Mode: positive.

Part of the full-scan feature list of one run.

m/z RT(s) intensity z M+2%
472.482 982 7.1e0 - -
102.130 982 3.4e1 - -
550.542 982 3.2e1 - -
273.175 982 3.0e1 - -
644.624 982 2.3e1 - -
406.327 982 1.9e1 - -
508.487 982 1.7e1 - -
186.987 982 1.6e1 - -
699.604 982 1.1e1 - -
638.653 983 2.5e1 - -
591.558 983 2.1e1 - -
546.505 983 1.7e1 - -
182.192 983 2.8e1 - -
612.551 983 1.6e1 - -
136.024 983 1.2e1 - -
552.550 984 3.4e1 - -
616.573 984 3.1e1 - -
581.580 984 2.8e1 - -
577.551 984 2.4e1 - -
685.638 984 1.2e1 - -
608.611 984 3.5e1 - -
664.660 984 2.6e1 - -
625.207 984 2.3e1 - -
546.519 984 2.1e1 - -
636.643 985 3.7e1 - -
618.592 985 2.9e1 - -
553.561 985 2.1e1 - -
574.536 985 2.0e1 - -
413.274 985 1.8e1 - -
615.153 985 1.4e1 - -
112.084 985 1.1e1 - -
139.994 985 3.6e1 - -
604.585 985 3.5e1 - -
624.205 985 3.2e1 - -
273.169 985 2.9e1 - -
647.628 985 1.9e1 - -
655.617 985 1.5e1 - -
558.500 985 1.3e1 - -
789.610 985 8.1e0 - -
494.821 986 1.5e1 - -
570.453 986 1.5e1 - -
105.957 986 1.5e1 - -
301.152 986 1.0e1 - -
482.399 986 9.1e0 - -
626.203 986 1.5e1 - -
157.087 986 1.3e1 - -
715.202 986 1.1e1 - -
217.113 987 1.6e1 - -
543.568 987 1.0e1 - -
724.684 987 7.1e0 - -
582.597 987 3.5e1 - -
565.549 987 3.1e1 - -
524.522 987 2.3e1 - -
563.545 987 1.8e1 - -
680.701 987 1.8e1 - -
598.533 987 1.4e1 - -
149.029 987 1.2e1 - -
113.018 987 1.1e1 - -
676.680 988 2.8e1 - -
642.597 988 1.8e1 - -
521.477 988 1.4e1 - -
129.988 988 7.1e0 - -
592.582 988 3.8e1 - -
103.958 988 2.8e1 - -
562.529 988 2.5e1 - -
215.132 988 1.9e1 - -
140.993 988 1.6e1 - -
556.472 988 8.4e0 - -
506.484 989 1.2e1 - -
149.937 989 9.1e0 - -
139.991 989 2.5e1 - -
702.705 989 2.1e1 - -
536.524 989 2.0e1 - -
284.909 989 1.3e1 - -
634.628 990 3.7e1 - -
547.493 990 1.5e1 - -
523.516 990 1.3e1 - -
173.078 990 9.1e0 - -
660.652 990 2.5e1 - -
243.889 990 2.2e1 - -
498.524 990 2.0e1 - -
610.635 991 2.9e1 - -
102.074 991 2.0e1 - -
336.328 991 5.1e0 - -
618.591 991 3.1e1 - -
567.568 991 2.8e1 - -
581.576 991 1.9e1 - -
549.534 991 1.4e1 - -
657.636 991 1.1e1 - -
171.155 991 1.1e1 - -
606.606 992 3.6e1 - -
622.628 992 3.3e1 - -
143.964 992 2.7e1 - -
554.576 992 2.3e1 - -
487.392 992 1.2e1 - -
229.136 992 1.1e1 - -
158.972 992 7.1e0 - -
652.680 992 2.8e1 - -
339.348 992 1.3e1 - -
480.446 992 1.1e1 - -
497.499 992 8.1e0 - -
543.455 992 6.1e0 - -
616.582 993 3.0e1 - -
648.637 993 2.5e1 - -
140.995 993 2.1e1 - -
594.596 993 3.2e1 - -
552.544 993 3.2e1 - -
550.533 993 2.9e1 - -
583.604 993 2.3e1 - -
650.669 993 2.1e1 - -
693.680 993 1.3e1 - -
113.020 993 9.1e0 - -
273.170 994 2.5e1 - -
658.621 994 2.0e1 - -
147.938 994 1.7e1 - -
563.530 994 1.4e1 - -
620.609 994 3.8e1 - -
596.608 994 2.9e1 - -
538.536 994 2.7e1 - -
630.611 994 2.7e1 - -
556.580 994 1.4e1 - -
541.562 994 1.1e1 - -
103.964 995 2.5e1 - -
217.107 995 2.0e1 - -
656.602 995 1.5e1 - -
578.582 995 3.4e1 - -
632.626 995 3.1e1 - -
182.194 995 2.9e1 - -
605.593 996 2.8e1 - -
524.515 996 2.5e1 - -
548.518 996 2.0e1 - -
441.337 996 1.5e1 - -
597.617 996 1.5e1 - -
523.505 996 1.4e1 - -
124.090 996 1.1e1 - -
566.570 996 3.8e1 - -
618.599 996 2.8e1 - -
540.543 996 2.0e1 - -
136.026 996 1.7e1 - -
625.653 996 1.2e1 - -
657.602 996 1.2e1 - -
199.188 996 5.1e0 - -
536.520 997 2.4e1 - -
102.087 997 1.7e1 - -
215.132 997 1.7e1 - -
100.509 997 1.5e1 - -
111.521 997 1.1e1 - -
711.692 997 1.0e1 - -
618.590 998 2.9e1 - -
568.195 998 3.5e1 - -
506.469 998 1.1e1 - -
653.667 998 1.0e1 - -
723.670 998 4.6e0 - -
526.540 999 2.2e1 - -
684.648 999 1.3e1 - -
586.559 1000 1.1e1 - -
150.034 1000 9.9e0 - -
620.617 1001 3.9e1 - -
595.602 1001 2.4e1 - -
591.569 1001 2.1e1 - -
672.626 1001 1.4e1 - -
105.959 1001 1.2e1 - -
714.679 1001 1.2e1 - -
634.635 1001 2.7e1 - -
670.608 1002 1.2e1 - -
927.236 1002 9.6e0 - -
149.936 1002 1.4e1 - -
518.470 1002 1.1e1 - -
636.633 1003 3.0e1 - -
103.959 1003 2.4e1 - -
522.492 1003 2.1e1 - -
546.501 1003 1.4e1 - -
605.571 1003 2.3e1 - -
547.484 1003 1.1e1 - -
551.527 1004 1.3e1 - -
545.461 1004 1.2e1 - -
544.494 1004 1.1e1 - -
578.561 1004 3.0e1 - -
560.525 1004 1.8e1 - -
638.664 1004 1.8e1 - -
529.447 1004 1.5e1 - -
597.503 1004 8.3e0 - -
604.581 1005 3.3e1 - -
578.574 1005 2.8e1 - -
279.166 1005 1.4e1 - -
102.095 1005 1.3e1 - -
399.310 1005 1.1e1 - -
608.619 1005 3.1e1 - -
562.545 1005 2.6e1 - -
139.991 1005 1.4e1 - -
627.560 1005 1.4e1 - -
102.130 1006 3.7e1 - -
453.797 1006 7.1e0 - -
606.592 1006 3.9e1 - -
582.608 1006 2.4e1 - -
537.514 1006 1.9e1 - -
704.709 1006 1.9e1 - -
509.486 1006 1.1e1 - -
533.478 1006 9.1e0 - -
686.652 1007 1.7e1 - -
257.147 1007 7.1e0 - -
592.587 1007 3.5e1 - -
552.190 1007 2.6e1 - -
617.574 1007 1.8e1 - -
524.526 1007 1.7e1 - -
551.544 1007 1.5e1 - -
571.477 1007 1.3e1 - -
129.988 1007 1.2e1 - -
551.188 1008 2.6e1 - -
588.529 1008 2.4e1 - -
565.193 1008 1.7e1 - -
555.580 1008 1.5e1 - -
656.599 1008 1.5e1 - -
641.584 1008 1.2e1 - -
708.726 1008 1.1e1 - -
581.583 1008 2.8e1 - -
591.562 1008 1.9e1 - -
603.575 1008 1.6e1 - -
673.615 1008 1.1e1 - -
902.735 1008 6.1e0 - -
634.633 1009 3.1e1 - -
648.642 1009 2.9e1 - -
609.605 1009 2.4e1 - -
563.548 1009 1.9e1 - -
129.992 1009 1.6e1 - -
669.619 1009 1.4e1 - -
612.543 1009 1.2e1 - -
265.962 1009 1.2e1 - -
157.082 1009 1.1e1 - -
612.657 1009 9.1e0 - -
149.930 1009 7.9e0 - -
602.558 1009 2.5e1 - -
577.548 1009 2.0e1 - -
331.210 1009 9.1e0 - -
510.494 1010 1.9e1 - -
102.091 1010 1.6e1 - -
564.547 1011 3.7e1 - -
601.559 1011 1.7e1 - -
548.511 1011 2.0e1 - -
520.489 1011 1.6e1 - -
901.760 1011 8.1e0 - -
607.596 1012 2.8e1 - -
526.530 1012 2.7e1 1 -
646.629 1012 2.6e1 1 -
675.662 1012 1.3e1 - -
664.667 1012 2.9e1 - -
721.657 1012 1.3e1 - -
273.170 1013 3.8e1 - -
567.577 1013 1.9e1 - -
672.649 1013 1.7e1 - -
443.326 1013 1.6e1 - -
676.685 1013 1.6e1 - -
642.608 1013 1.6e1 - -
625.565 1013 1.3e1 - -
572.518 1013 1.3e1 - -
621.613 1013 2.5e1 - -
629.579 1013 2.2e1 - -
649.654 1013 2.2e1 - -
588.560 1013 2.0e1 - -
547.487 1013 1.6e1 - -
561.512 1013 1.4e1 - -
149.028 1014 2.2e1 - -
644.606 1014 2.1e1 - -
571.485 1014 1.6e1 - -
105.955 1014 9.1e0 - -
529.460 1014 7.1e0 - -
616.578 1014 2.4e1 - -
623.634 1014 1.7e1 - -
618.594 1015 3.4e1 - -
582.592 1015 3.1e1 - -
634.634 1015 2.9e1 - -
656.622 1015 1.6e1 - -
592.574 1015 2.9e1 - -
646.635 1015 2.6e1 - -
652.664 1015 2.4e1 - -
523.492 1015 1.9e1 - -
570.477 1015 1.9e1 - -
522.503 1015 1.6e1 - -
301.158 1015 1.4e1 - -
508.488 1015 1.3e1 - -
147.935 1015 1.2e1 - -
684.655 1015 1.1e1 - -
496.506 1015 1.1e1 - -
596.622 1016 3.2e1 - -
603.556 1016 2.3e1 - -
565.561 1016 2.0e1 - -
642.589 1016 1.7e1 - -
573.511 1016 1.4e1 - -
601.541 1016 1.1e1 - -
102.094 1016 1.1e1 - -
636.650 1016 3.2e1 - -
538.521 1016 2.7e1 - -
593.578 1016 2.1e1 - -
551.542 1016 1.4e1 - -
743.715 1016 7.1e0 - -
833.626 1016 6.1e0 - -
634.622 1017 3.0e1 - -
393.307 1017 2.3e1 - -
562.537 1017 2.2e1 - -
124.089 1017 1.2e1 - -
273.171 1017 3.4e1 - -
650.661 1017 2.4e1 - -
112.090 1017 1.8e1 - -
535.494 1017 1.3e1 - -
701.684 1017 9.4e0 - -
689.699 1017 9.1e0 - -
662.665 1018 2.3e1 - -
711.165 1018 2.1e1 - -
703.672 1018 7.9e0 - -
548.528 1018 1.9e1 - -
715.209 1018 7.1e0 - -
392.308 1019 2.1e1 - -
498.489 1019 1.1e1 - -
359.244 1019 8.1e0 - -
374.309 1019 3.5e1 - -
303.312 1019 2.7e1 - -
268.264 1019 1.8e1 - -
173.134 1019 1.5e1 - -
561.524 1019 1.1e1 - -
193.161 1020 3.7e1 - -
175.151 1020 2.8e1 - -
376.336 1020 1.8e1 - -
338.528 1020 1.7e1 - -
545.473 1020 1.1e1 - -
561.514 1021 1.6e1 - -
524.519 1022 2.4e1 - -
552.554 1022 3.6e1 - -
579.564 1022 3.2e1 - -
556.583 1022 2.4e1 - -
532.488 1022 2.0e1 - -
629.567 1022 1.8e1 - -
487.366 1022 1.7e1 - -
509.495 1022 1.1e1 - -
927.239 1022 8.1e0 - -
526.515 1023 2.5e1 - -
563.533 1023 2.4e1 - -
704.696 1023 2.2e1 - -
111.018 1023 1.6e1 - -
513.517 1023 1.1e1 - -
558.499 1023 1.0e1 - -
602.564 1023 2.8e1 - -
103.958 1023 2.6e1 - -
614.584 1023 2.1e1 - -
626.554 1023 1.7e1 - -
744.737 1023 9.1e0 - -
630.586 1024 2.6e1 - -
443.340 1024 2.4e1 - -
587.536 1024 2.0e1 - -
539.542 1024 1.8e1 - -
687.660 1024 1.4e1 - -
542.565 1024 1.3e1 - -
197.975 1024 7.2e0 - -
605.573 1024 3.3e1 - -
633.616 1024 3.0e1 - -
562.524 1024 3.0e1 - -
540.545 1024 3.0e1 - -
684.624 1024 1.4e1 - -
359.228 1024 1.4e1 - -
621.614 1025 3.0e1 - -
692.701 1025 2.5e1 - -
158.970 1025 1.5e1 - -
124.087 1025 1.1e1 - -
590.567 1025 3.8e1 - -
691.681 1025 1.9e1 - -
573.515 1025 1.7e1 - -
391.294 1026 3.0e1 - -
609.504 1026 1.5e1 - -
229.151 1026 1.4e1 - -
112.085 1026 1.3e1 - -
596.590 1026 3.1e1 - -
647.616 1026 2.7e1 - -
694.701 1026 2.2e1 - -
565.546 1027 3.0e1 - -
441.306 1027 3.0e1 - -
524.511 1027 2.8e1 - -
652.675 1027 2.8e1 - -
660.655 1027 2.7e1 - -
574.539 1027 2.6e1 - -
538.535 1027 3.8e1 - -
103.956 1027 2.8e1 - -
553.550 1027 2.8e1 - -
419.320 1027 2.7e1 - -
129.995 1027 2.5e1 - -
927.261 1027 7.1e0 - -
601.533 1028 2.6e1 - -
488.388 1028 1.4e1 - -
596.608 1028 3.8e1 - -
273.173 1028 3.7e1 - -
720.708 1028 2.5e1 - -
642.597 1028 2.4e1 - -
226.955 1028 2.2e1 - -
526.431 1028 1.9e1 - -
661.647 1028 1.9e1 - -
670.633 1029 2.2e1 - -
664.675 1029 3.2e1 - -
574.532 1029 3.1e1 - -
536.525 1029 2.8e1 - -
570.603 1029 2.0e1 - -
554.561 1030 3.1e1 - -
684.215 1030 3.1e1 - -
